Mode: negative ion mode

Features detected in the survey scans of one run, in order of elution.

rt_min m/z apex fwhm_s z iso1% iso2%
13.37 142.891 1.2e1 6 - - -
13.37 114.934 1.0e1 11 - - -
13.37 301.777 6.4e0 8 - - -
13.37 138.885 6.3e0 10 - - -
13.38 220.827 1.0e1 7 - - -
13.38 189.840 7.1e0 7 - - -
13.40 146.924 1.7e1 14 - - -
13.40 259.816 1.5e1 8 - - -
13.40 713.158 1.1e1 9 - - -
13.40 306.823 8.1e0 7 - - -
13.43 102.960 1.5e1 11 - - -
13.43 143.890 1.2e1 9 - - -
13.43 300.832 1.0e1 7 - - -
13.43 182.930 8.1e0 6 - - -
13.43 358.732 7.1e0 6 - - -
13.43 840.483 4.1e0 9 - - -
13.45 240.860 2.2e1 10 - - -
13.45 198.891 1.8e1 30 - - -
13.45 543.719 5.1e0 9 - - -
13.47 299.245 1.1e1 5 - - -
13.47 346.834 1.1e1 11 - - -
13.49 340.846 2.5e1 10 - - -
13.49 486.273 1.5e1 6 - - -
13.49 270.850 1.5e1 9 - - -
13.49 136.886 1.4e1 34 - - -
13.49 176.884 1.3e1 5 - - -
13.49 163.886 9.1e0 12 - - -
13.49 492.694 8.1e0 6 - - -
13.50 144.886 2.6e1 10 - - -
13.50 238.862 1.5e1 21 - - -
13.50 271.861 6.1e0 9 - - -
13.52 234.868 1.0e1 4 - - -
13.55 174.861 2.4e1 6 - - -
13.57 118.919 1.9e1 10 - - -
13.57 252.851 8.1e0 20 - - -
13.59 311.158 2.1e1 11 - - -
13.59 342.841 1.8e1 5 - - -
13.59 174.890 1.3e1 14 - - -
13.59 184.895 1.1e1 8 - - -
13.59 145.893 1.1e1 11 - - -
